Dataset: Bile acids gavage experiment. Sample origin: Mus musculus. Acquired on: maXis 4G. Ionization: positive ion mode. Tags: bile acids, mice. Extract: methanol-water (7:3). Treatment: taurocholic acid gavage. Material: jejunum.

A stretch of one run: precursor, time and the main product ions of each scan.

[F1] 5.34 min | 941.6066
- dominant [50-100%]: 516.2968 / 498.2866
- intermediate [15-50%]: 538.2749 / 533.3265 / 517.3007 / 499.2884 / 497.2849 / 481.2707 / 480.2773 / 463.2698 / 462.2656 / 417.3296 / 373.2686
- minor [0-15%]: 534.3286 / 530.2505 / 500.2931 / 464.2665 / 374.2788

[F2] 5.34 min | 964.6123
- dominant [50-100%]: 538.2796
- intermediate [15-50%]: 555.3141 / 554.2449 / 539.2794 / 520.3202 / 502.2953 / 500.3056 / 464.2810 / 373.2738
- minor [0-15%]: 560.2566 / 556.3260 / 523.3314 / 522.3226 / 504.3238 / 503.3007 / 482.2938 / 475.3389 / 462.2651

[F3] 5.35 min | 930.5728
- dominant [50-100%]: 522.2866
- intermediate [15-50%]: 526.3705 / 523.2846 / 501.3039 / 500.3025
- minor [0-15%]: 524.3314 / 524.2863 / 521.3685 / 520.3689 / 519.3286 / 518.2975 / 502.2894 / 498.2924 / 483.2929 / 482.2831 / 464.2766 / 374.2739 / 373.2794

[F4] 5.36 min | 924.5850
- dominant [50-100%]: 922.0135 / 498.2866 / 480.2750 / 462.2644
- intermediate [15-50%]: 923.0124 / 516.2988 / 499.2880 / 481.2730 / 464.2787 / 463.2629
- minor [0-15%]: 517.3012 / 500.3048 / 482.2929 / 482.2747 / 465.2837 / 373.2696 / 355.2589 / 337.2539

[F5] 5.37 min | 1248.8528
- dominant [50-100%]: 840.5650 / 839.5616 / 819.5872 / 818.5834 / 426.3182
- intermediate [15-50%]: 841.5687 / 836.6126 / 835.6107 / 820.5890 / 817.5793 / 431.2744 / 428.3245 / 427.3216
- minor [0-15%]: 837.6151 / 834.6064 / 432.2788 / 374.2749 / 373.2711

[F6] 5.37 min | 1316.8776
- dominant [50-100%]: 500.3026
- intermediate [15-50%]: 909.5936 / 908.5940 / 501.3032
- minor [0-15%]: 910.5964 / 818.5858 / 817.5776 / 503.2964 / 502.2991 / 499.3452 / 498.3381 / 484.3044 / 483.2931 / 482.2866 / 480.3300 / 465.2900 / 464.2836 / 373.2712

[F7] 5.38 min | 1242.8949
- dominant [50-100%]: 834.6070 / 818.5843 / 817.5810 / 426.3189
- intermediate [15-50%]: 835.6102 / 819.5873 / 427.3224
- minor [0-15%]: 839.5627 / 836.6130 / 820.5909 / 800.5743 / 799.5702 / 428.3243 / 391.2819 / 374.2746 / 373.2715 / 355.2617

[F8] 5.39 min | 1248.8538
- dominant [50-100%]: 840.5665 / 839.5629 / 819.5860 / 818.5844 / 426.3189
- intermediate [15-50%]: 836.6139 / 835.6108 / 820.5914 / 817.5795 / 431.2751 / 428.3256 / 427.3219
- minor [0-15%]: 841.5690 / 837.6176 / 834.6035 / 432.2777 / 374.2740 / 373.2728

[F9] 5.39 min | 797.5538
- dominant [50-100%]: 373.2702 / 355.2607
- intermediate [15-50%]: 356.2661
- minor [0-15%]: 391.2853 / 374.2774 / 367.3358 / 355.1937 / 337.2541 / 319.2391 / 313.2150

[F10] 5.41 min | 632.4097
- dominant [50-100%]: 373.2696 / 355.2624
- intermediate [15-50%]: 356.2671
- minor [0-15%]: 613.3672 / 483.2481 / 468.2577 / 465.2672 / 465.2450 / 447.2407 / 437.2652 / 391.2935 / 389.2234 / 374.2748 / 357.2753 / 337.2449 / 313.2191 / 227.1801 / 193.1319

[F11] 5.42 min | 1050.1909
- dominant [50-100%]: 818.5774 / 817.5769 / 373.2723
- intermediate [15-50%]: 875.5079 / 874.5058 / 873.4933 / 871.4955 / 870.4956 / 819.5902 / 799.5740 / 374.2777
- minor [0-15%]: 876.5331 / 872.4976 / 431.2769 / 391.2804 / 375.2765 / 356.2655 / 355.2633

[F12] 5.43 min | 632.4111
- dominant [50-100%]: 355.2623
- intermediate [15-50%]: 374.2763 / 373.2747 / 356.2616
- minor [0-15%]: 614.3990 / 605.3757 / 483.2869 / 466.2550 / 465.2567 / 447.2432 / 428.2643 / 418.2225 / 410.2471 / 391.2770 / 357.2583 / 337.2517 / 320.2414 / 215.1391

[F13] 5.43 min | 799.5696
- dominant [50-100%]: 373.2709 / 355.2623
- intermediate [15-50%]: 374.2761 / 356.2652
- minor [0-15%]: 391.2443 / 389.2702 / 375.2735 / 371.2680 / 337.2530 / 319.2345 / 313.2059 / 309.2490 / 245.1685 / 159.1178 / 145.1069

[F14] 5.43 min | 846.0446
- dominant [50-100%]: 373.2716
- intermediate [15-50%]: 817.5799 / 374.2734 / 355.2617
- minor [0-15%]: 843.5797 / 842.5781 / 841.5734 / 818.5901 / 800.5786 / 799.5615 / 440.3355 / 440.2715 / 433.2771 / 432.2812 / 431.2769 / 391.2841 / 356.2685 / 317.1784

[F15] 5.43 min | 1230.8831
- dominant [50-100%]: 818.5845 / 817.5808
- intermediate [15-50%]: 819.5870 / 374.2751 / 373.2716
- minor [0-15%]: 820.5893 / 801.5761 / 800.5739 / 799.5705 / 782.5630 / 392.2862 / 391.2824 / 375.2781 / 356.2650 / 355.2609

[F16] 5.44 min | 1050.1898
- dominant [50-100%]: 873.5065 / 818.5915 / 817.5853 / 373.2718
- intermediate [15-50%]: 875.4941 / 874.5099 / 871.5032 / 819.5933 / 391.2833 / 374.2752 / 355.2555
- minor [0-15%]: 877.5300 / 876.5034 / 872.4937 / 870.4896 / 820.5708 / 799.5726 / 356.2744

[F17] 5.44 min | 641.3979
- dominant [50-100%]: 373.2726 / 355.2616
- intermediate [15-50%]: 374.2783 / 356.2644
- minor [0-15%]: 481.2409 / 462.1954 / 445.2017 / 444.1983 / 432.3151 / 431.3185 / 429.1916 / 428.1867 / 413.3055 / 374.2302 / 357.2664 / 337.2618 / 319.2398 / 273.1822

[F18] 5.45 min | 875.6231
- dominant [50-100%]: 431.3122 / 413.3039
- intermediate [15-50%]: 470.3460 / 432.3128 / 414.3062 / 373.2714 / 355.2596
- minor [0-15%]: 471.3479 / 468.3139 / 449.3246 / 433.3189 / 429.2893 / 415.3111 / 395.2928 / 391.2929 / 374.2774 / 356.2661 / 213.1627

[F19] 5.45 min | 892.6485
- dominant [50-100%]: 484.3608 / 431.3110
- intermediate [15-50%]: 485.3610 / 432.3149 / 413.3014 / 373.2711
- minor [0-15%]: 489.3135 / 486.3646 / 482.3430 / 468.3179 / 464.2892 / 449.3276 / 415.3070 / 414.3089 / 374.2787 / 355.2613 / 309.2052 / 279.1274

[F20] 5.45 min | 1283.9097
- dominant [50-100%]: 876.6232 / 875.6259 / 470.3437 / 431.3137 / 373.2725
- intermediate [15-50%]: 877.6301 / 875.4890 / 873.5071 / 871.4927 / 857.6116 / 818.5930 / 817.5795 / 467.3385 / 449.3212 / 432.3202 / 374.2777 / 355.2622
- minor [0-15%]: 413.2843

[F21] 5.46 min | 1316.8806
- dominant [50-100%]: 500.2999
- intermediate [15-50%]: 909.5878 / 908.5939 / 501.3021 / 464.2795
- minor [0-15%]: 910.5953 / 818.5899 / 817.5809 / 502.3110 / 499.3438 / 498.3398 / 498.2886 / 484.2892 / 483.2928 / 482.2928 / 465.2939 / 391.2815 / 373.2742

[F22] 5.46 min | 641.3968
- dominant [50-100%]: 373.2731 / 355.2614
- intermediate [15-50%]: 356.2666
- minor [0-15%]: 483.2166 / 466.2177 / 463.2080 / 447.1995 / 432.3156 / 431.3037 / 413.2955 / 391.2888 / 374.2748 / 357.2693 / 355.2061 / 337.2543 / 273.1792 / 233.0814 / 213.1719

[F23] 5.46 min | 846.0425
- dominant [50-100%]: 373.2706
- intermediate [15-50%]: 817.5792 / 433.2815 / 432.2741 / 374.2743 / 355.2620
- minor [0-15%]: 842.5885 / 818.5885 / 799.5652 / 440.3271 / 440.2729 / 438.3162 / 437.2999 / 431.2810 / 409.2906 / 391.2871 / 375.2791 / 356.2659

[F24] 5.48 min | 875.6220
- dominant [50-100%]: 431.3115 / 413.3039 / 373.2712 / 355.2610
- intermediate [15-50%]: 470.3461 / 450.3144 / 432.3131 / 414.2969 / 374.2809
- minor [0-15%]: 873.5143 / 470.3100 / 464.2741 / 463.2671 / 433.3042 / 415.3003 / 395.3002 / 356.2711 / 118.0901

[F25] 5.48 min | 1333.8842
- dominant [50-100%]: 924.5840 / 517.3060 / 516.3005
- intermediate [15-50%]: 926.6003 / 925.5893 / 908.5864 / 817.5844 / 500.2977 / 498.2885 / 480.2693
- minor [0-15%]: 927.5979 / 909.5928 / 818.5906 / 522.2682 / 518.3047 / 514.3406 / 499.2881 / 373.2733

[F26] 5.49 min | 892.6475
- dominant [50-100%]: 484.3584 / 431.3127 / 373.2734
- intermediate [15-50%]: 485.3657 / 482.3436 / 464.2854 / 432.3132 / 413.3043 / 374.2729 / 356.2661 / 355.2619
- minor [0-15%]: 483.3473 / 482.3043 / 449.3276 / 445.3283 / 414.2939 / 279.1288 / 136.0787

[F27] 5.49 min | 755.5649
- dominant [50-100%]: 279.2306
- intermediate [15-50%]: 347.2763 / 329.2656 / 297.2417 / 280.2337
- minor [0-15%]: 373.2748 / 355.2612 / 345.0345 / 330.2706 / 312.2616 / 311.2547 / 298.2461 / 293.2529 / 261.2242 / 243.2120 / 209.1518 / 179.1443 / 137.1348

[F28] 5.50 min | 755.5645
- dominant [50-100%]: 279.2310
- intermediate [15-50%]: 347.2789 / 329.2679 / 297.2413 / 280.2314 / 261.2194
- minor [0-15%]: 355.2586 / 348.2776 / 345.0326 / 330.2716 / 312.2587 / 311.2590 / 298.2467 / 293.2441 / 262.2254 / 243.2090 / 173.1182 / 137.1333

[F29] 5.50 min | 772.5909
- dominant [50-100%]: 347.2781 / 329.2666 / 297.2406 / 279.2301
- intermediate [15-50%]: 373.2719 / 369.2628 / 355.2604 / 348.2799 / 330.2730 / 311.2573 / 298.2455 / 280.2341
- minor [0-15%]: 356.2660 / 312.2625 / 293.2469 / 262.2236 / 261.2225 / 243.2114

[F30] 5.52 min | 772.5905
- dominant [50-100%]: 367.2477 / 347.2764 / 329.2690 / 297.2422 / 279.2321
- intermediate [15-50%]: 374.2804 / 373.2737 / 369.2584 / 355.2608 / 348.2799 / 330.2695 / 311.2570 / 309.2382 / 280.2338 / 277.2166 / 227.1683 / 195.1396 / 187.1366

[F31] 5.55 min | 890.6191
- dominant [50-100%]: 464.2810
- intermediate [15-50%]: 500.3072 / 484.3596 / 482.2899 / 465.2855 / 431.3134 / 428.2949 / 373.2714 / 355.2591
- minor [0-15%]: 485.3623 / 462.2608 / 447.3076 / 446.3135 / 445.3220 / 431.2734 / 413.3018 / 357.2694 / 356.2688

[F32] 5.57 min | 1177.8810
- dominant [50-100%]: 357.2780
- intermediate [15-50%]: 358.2801
- minor [0-15%]: 786.5829 / 785.5918 / 376.2929 / 375.2871 / 359.2867

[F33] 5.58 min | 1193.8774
- dominant [50-100%]: 373.2710
- intermediate [15-50%]: 801.5983 / 391.2833 / 374.2773 / 358.2813 / 357.2762 / 355.2632
- minor [0-15%]: 802.5780 / 783.5704 / 432.2929 / 431.2753 / 426.3175 / 415.2849 / 392.2914 / 375.2802 / 356.2646 / 355.2050 / 209.0879

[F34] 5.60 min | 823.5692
- dominant [50-100%]: 431.2767
- intermediate [15-50%]: 432.2759 / 375.2818 / 374.2730 / 373.2729 / 357.2691 / 356.2645 / 355.2597
- minor [0-15%]: 449.2888 / 433.2868 / 431.2160 / 415.1797 / 413.1757 / 412.2657 / 411.2650 / 356.2231 / 319.2485 / 157.1013

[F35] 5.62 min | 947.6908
- dominant [50-100%]: 522.3768
- intermediate [15-50%]: 523.3798 / 504.3662 / 486.3542
- minor [0-15%]: 544.3616 / 540.4001 / 539.4063 / 538.2794 / 524.3822 / 505.3662 / 487.3609 / 469.3490 / 468.3442

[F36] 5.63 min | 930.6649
- dominant [50-100%]: 522.3759 / 504.3658 / 486.3542 / 468.3466
- intermediate [15-50%]: 523.3796 / 522.2816 / 505.3715 / 487.3589 / 469.3474
- minor [0-15%]: 524.3796 / 524.3547 / 504.2857 / 488.3647 / 470.3488 / 373.2672 / 355.2662 / 337.2538 / 319.2484

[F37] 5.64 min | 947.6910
- dominant [50-100%]: 522.3768
- intermediate [15-50%]: 523.3797 / 504.3658 / 486.3564
- minor [0-15%]: 544.3564 / 540.3955 / 539.4020 / 524.3824 / 505.3700 / 487.3596 / 469.3477 / 468.3449

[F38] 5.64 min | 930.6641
- dominant [50-100%]: 522.3783 / 504.3643 / 486.3554 / 468.3459
- intermediate [15-50%]: 523.3835 / 522.2834 / 505.3716 / 487.3614 / 469.3476
- minor [0-15%]: 524.3740 / 523.2991 / 504.2740 / 488.3587 / 470.3564 / 426.3261 / 373.2740 / 355.2643 / 337.2528

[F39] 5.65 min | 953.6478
- dominant [50-100%]: 544.3584
- intermediate [15-50%]: 545.3643
- minor [0-15%]: 546.3624 / 545.2836 / 544.2702 / 524.3824 / 524.3264 / 523.3802 / 522.3811 / 506.3719 / 505.3673 / 493.3019 / 489.3188 / 487.3688 / 468.3457 / 413.3388 / 373.2690 / 132.1033

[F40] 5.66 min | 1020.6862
- dominant [50-100%]: 595.3727
- intermediate [15-50%]: 617.3321 / 596.3776
- minor [0-15%]: 618.3458 / 615.3145 / 612.3936 / 597.3738 / 579.3774 / 578.3634 / 577.3574 / 560.3461 / 559.3520 / 542.3423 / 541.3414 / 522.3733 / 486.3574 / 480.2715 / 355.2607

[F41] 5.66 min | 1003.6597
- dominant [50-100%]: 595.3738 / 541.3409
- intermediate [15-50%]: 596.3740 / 578.3672 / 577.3580 / 559.3532 / 498.2904
- minor [0-15%]: 617.3461 / 597.3807 / 579.3658 / 560.3546 / 542.3356 / 482.2815 / 480.2807 / 464.2846 / 337.2455 / 208.0628 / 205.0962

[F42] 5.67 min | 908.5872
- dominant [50-100%]: 464.2812
- intermediate [15-50%]: 501.3085 / 500.3000 / 482.2887 / 465.2825 / 445.3255
- minor [0-15%]: 498.2957 / 483.3074 / 481.3481 / 480.2679 / 466.2787 / 465.2419 / 462.2595 / 427.3193 / 389.2612 / 373.2699 / 355.2632 / 116.0734

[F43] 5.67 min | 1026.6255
- dominant [50-100%]: 617.3326
- intermediate [15-50%]: 619.3488 / 618.3383
- minor [0-15%]: 620.3420 / 616.3212 / 615.3100 / 597.3804 / 596.3741 / 595.3779 / 522.3719 / 520.2612 / 510.2577 / 504.3713 / 468.3399 / 327.1685 / 325.1558 / 315.1691 / 313.1512

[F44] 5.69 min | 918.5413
- dominant [50-100%]: 510.2557
- intermediate [15-50%]: 511.2598
- minor [0-15%]: 512.2637 / 373.2729 / 355.2616 / 116.0742

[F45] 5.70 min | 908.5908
- dominant [50-100%]: 464.2823
- intermediate [15-50%]: 501.3051 / 500.3025 / 488.2697 / 483.2945 / 482.2905 / 465.2860 / 445.3293 / 427.3188 / 373.2108 / 116.0755
- minor [0-15%]: 503.3293 / 502.2965 / 498.3754 / 498.2884 / 466.2831 / 373.2706 / 355.2621

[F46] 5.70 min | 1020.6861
- dominant [50-100%]: 595.3702
- intermediate [15-50%]: 617.3378 / 596.3749 / 577.3635 / 559.3549
- minor [0-15%]: 615.3031 / 613.2878 / 557.3797 / 556.3622 / 541.3372 / 533.3167 / 502.3171 / 498.2935 / 486.3540 / 464.2786 / 373.2721 / 355.2635 / 224.0658

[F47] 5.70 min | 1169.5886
- dominant [50-100%]: 475.1690
- intermediate [15-50%]: 762.3041 / 761.3066 / 476.1720 / 299.1378
- minor [0-15%]: 763.3074 / 586.2698 / 585.2716 / 477.1785 / 463.1815 / 300.1403

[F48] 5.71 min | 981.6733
- dominant [50-100%]: 556.3617
- intermediate [15-50%]: 557.3656 / 538.3509
- minor [0-15%]: 578.3455 / 574.3881 / 573.3867 / 558.3665 / 539.3554 / 521.3445 / 520.3405 / 503.3332 / 502.3285

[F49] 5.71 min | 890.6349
- dominant [50-100%]: 482.3467 / 429.2979
- intermediate [15-50%]: 483.3482 / 464.3366 / 430.2984 / 411.2870
- minor [0-15%]: 578.3406 / 487.3056 / 486.3192 / 484.3542 / 465.3303 / 464.2825 / 447.3097 / 446.3219 / 431.3036 / 428.3142 / 412.2896 / 373.2741

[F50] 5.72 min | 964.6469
- dominant [50-100%]: 556.3619 / 538.3510 / 520.3402 / 502.3287
- intermediate [15-50%]: 557.3644 / 539.3527 / 521.3403 / 503.3320
- minor [0-15%]: 578.3502 / 558.3652 / 540.3618 / 538.2783 / 522.3484 / 504.3337 / 355.2629 / 337.2513 / 166.0892

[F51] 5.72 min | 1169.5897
- dominant [50-100%]: 475.1675
- intermediate [15-50%]: 761.2989 / 556.3630 / 476.1700 / 299.1381
- minor [0-15%]: 763.3105 / 762.3085 / 617.3278 / 596.3796 / 595.3727 / 585.2643 / 578.3437 / 558.3692 / 539.3503 / 538.3641 / 520.3436 / 502.3291 / 300.1439

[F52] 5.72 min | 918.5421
- dominant [50-100%]: 510.2551
- intermediate [15-50%]: 511.2633
- minor [0-15%]: 612.2713 / 578.3512 / 556.3622 / 520.3363 / 512.2634 / 509.3017 / 503.3236 / 502.3216 / 426.3309 / 374.2725 / 355.2562 / 299.1321 / 230.1800 / 228.1384 / 116.0766 / 111.0843

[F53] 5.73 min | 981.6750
- dominant [50-100%]: 556.3615
- intermediate [15-50%]: 557.3649 / 538.3515 / 520.3406
- minor [0-15%]: 578.3420 / 573.3888 / 558.3679 / 539.3557 / 521.3425 / 503.3325 / 502.3311

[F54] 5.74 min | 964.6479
- dominant [50-100%]: 556.3608 / 538.3497 / 520.3397 / 502.3299
- intermediate [15-50%]: 557.3661 / 539.3541 / 521.3438 / 503.3326
- minor [0-15%]: 578.3394 / 558.3710 / 540.3593 / 522.3491 / 504.3325 / 338.2596 / 337.2529 / 166.0867

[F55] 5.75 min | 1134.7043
- dominant [50-100%]: 578.3440
- intermediate [15-50%]: 579.3475 / 557.3677 / 556.3624
- minor [0-15%]: 1134.7017 / 580.3431 / 576.3213 / 559.3627 / 558.3680 / 540.3538 / 539.3555 / 538.3497 / 522.3489 / 522.2744 / 521.3549 / 520.3419 / 503.3334 / 502.3257

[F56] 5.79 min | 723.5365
- dominant [50-100%]: 279.2313
- intermediate [15-50%]: 355.2627 / 337.2320 / 297.2419 / 280.2328 / 261.2200
- minor [0-15%]: 409.2548 / 373.2717 / 315.2485 / 298.2473 / 243.2098 / 223.1708 / 179.1447 / 173.1192 / 165.1297 / 137.1353 / 123.1197 / 95.0906

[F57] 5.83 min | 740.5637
- dominant [50-100%]: 297.2412 / 279.2320
- intermediate [15-50%]: 373.2689 / 355.2642 / 337.2370 / 315.2513 / 280.2343 / 261.2208 / 173.1197
- minor [0-15%]: 426.3187 / 374.2718 / 356.2627 / 223.1678 / 179.1451 / 159.1395 / 151.1520 / 138.1339 / 109.1043

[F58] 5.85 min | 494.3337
- dominant [50-100%]: 156.0796
- intermediate [15-50%]: 494.3318 / 333.2430 / 205.1113 / 184.0737 / 123.0466 / 110.0740 / 85.0359
- minor [0-15%]: 355.2580 / 334.1789 / 229.2051 / 227.1422 / 211.2004 / 165.1010 / 147.1179 / 126.0216 / 119.0874 / 108.0155

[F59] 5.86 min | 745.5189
- dominant [50-100%]: 337.2343
- minor [0-15%]: 413.2697 / 375.2192 / 374.2745 / 373.2679 / 359.2057 / 357.2083 / 355.2530 / 355.1782 / 353.2315 / 338.2385 / 233.1665 / 197.0905 / 189.0918 / 184.0761 / 157.1317 / 129.1008 / 119.0893

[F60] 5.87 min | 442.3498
- dominant [50-100%]: 442.3503 / 85.0340
- intermediate [15-50%]: 144.1031
- minor [0-15%]: 263.2346 / 207.1744 / 194.1172 / 187.1553 / 177.0526 / 173.0958 / 163.1503 / 161.1316 / 135.1150 / 123.1211 / 121.1043 / 109.1056 / 107.0921 / 95.0914 / 93.0735

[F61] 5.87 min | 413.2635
- dominant [50-100%]: 413.2639
- minor [0-15%]: 324.1993 / 253.1954 / 229.1904 / 208.1834 / 204.1280 / 199.1513 / 190.1692 / 189.1619 / 189.1340 / 175.1510 / 173.0966 / 161.1348 / 145.1022 / 135.1119 / 105.0761 / 97.0689 / 93.0790

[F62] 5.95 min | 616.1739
- dominant [50-100%]: 616.1769 / 462.2650
- intermediate [15-50%]: 558.1619 / 557.1580 / 463.2691 / 337.2525
- minor [0-15%]: 502.2566 / 499.2926 / 485.2516 / 484.2482 / 464.2582 / 355.2636 / 213.1639 / 208.0685 / 187.1430 / 148.0027 / 126.0253 / 121.1070

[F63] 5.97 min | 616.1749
- dominant [50-100%]: 616.1765
- intermediate [15-50%]: 558.1678 / 557.1586 / 463.2739 / 462.2659 / 148.0100
- minor [0-15%]: 614.1865 / 520.2678 / 502.2512 / 484.2402 / 395.2544 / 338.2527 / 337.2500 / 319.2428 / 311.2564 / 208.0618 / 189.0960 / 161.1351

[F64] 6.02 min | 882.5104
- dominant [50-100%]: 468.3073
- intermediate [15-50%]: 469.3085 / 184.0746
- minor [0-15%]: 491.2977 / 490.2870 / 470.3100 / 450.2939 / 437.1896 / 104.1101

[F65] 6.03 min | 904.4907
- dominant [50-100%]: 490.2870
- intermediate [15-50%]: 491.2919 / 431.2167 / 104.1115
- minor [0-15%]: 697.3858 / 498.2890 / 492.3015 / 491.2169 / 482.3167 / 468.3121 / 464.2791 / 462.2532 / 437.1914 / 415.2047 / 355.2610 / 189.1309 / 184.0761 / 147.0847

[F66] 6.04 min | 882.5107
- dominant [50-100%]: 468.3060
- intermediate [15-50%]: 490.2894 / 469.3052 / 184.0743
- minor [0-15%]: 616.1511 / 564.3070 / 476.2728 / 467.2942 / 450.2841 / 437.1863 / 415.2168 / 413.3073 / 258.1029 / 212.1450 / 211.1408 / 208.0596 / 146.9942 / 104.1127

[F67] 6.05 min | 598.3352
- dominant [50-100%]: 355.2610 / 208.0609 / 190.0509 / 162.0563
- intermediate [15-50%]: 462.2650 / 423.2525 / 337.2499
- minor [0-15%]: 463.2746 / 424.2407 / 356.2607 / 338.2523 / 319.2427 / 273.1853 / 227.1443 / 181.1202 / 163.0557 / 151.0764 / 126.0233

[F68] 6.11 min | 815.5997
- dominant [50-100%]: 387.2871 / 369.2772
- intermediate [15-50%]: 388.2919 / 370.2802
- minor [0-15%]: 405.2989 / 389.2964 / 371.2845 / 357.2771 / 337.2516 / 319.2397

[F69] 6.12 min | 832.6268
- dominant [50-100%]: 387.2875 / 369.2771
- intermediate [15-50%]: 440.3352 / 405.2976 / 388.2910 / 370.2794
- minor [0-15%]: 445.2923 / 441.3384 / 437.1917 / 424.3111 / 423.3076 / 410.2629 / 406.3001 / 389.2924 / 371.2850 / 338.2520 / 337.2553

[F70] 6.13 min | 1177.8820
- dominant [50-100%]: 357.2768
- intermediate [15-50%]: 375.2870 / 358.2803
- minor [0-15%]: 786.5891 / 785.5884 / 767.5793 / 749.5616 / 393.3007 / 376.2924 / 359.2853

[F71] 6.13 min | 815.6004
- dominant [50-100%]: 387.2866 / 369.2766
- intermediate [15-50%]: 388.2888 / 370.2793
- minor [0-15%]: 405.3003 / 394.2658 / 393.2641 / 373.2727 / 371.2772 / 357.2740 / 355.2625 / 338.2589 / 337.2506 / 319.2384 / 259.1707

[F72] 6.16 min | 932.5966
- dominant [50-100%]: 542.3183 / 540.3004
- intermediate [15-50%]: 541.3041 / 516.3031 / 481.2357 / 104.1122
- minor [0-15%]: 544.2603 / 543.3215 / 538.3585 / 538.2706 / 524.3067 / 518.3367 / 517.3102 / 507.2868 / 494.3260 / 441.3227 / 357.2849 / 184.0718

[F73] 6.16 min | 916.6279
- dominant [50-100%]: 494.3232
- intermediate [15-50%]: 495.3245
- minor [0-15%]: 524.3926 / 522.2857 / 520.3248 / 519.3267 / 496.3275 / 476.3078 / 184.0728 / 132.1057 / 104.1105

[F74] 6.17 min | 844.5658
- dominant [50-100%]: 452.2749 / 311.2549
- intermediate [15-50%]: 453.2805 / 434.2615 / 312.2616
- minor [0-15%]: 516.3002 / 494.3078 / 454.3384 / 452.2155 / 435.2646 / 432.1884 / 431.2003 / 391.2221 / 387.2917 / 370.2681 / 369.2751 / 357.2741 / 280.2697
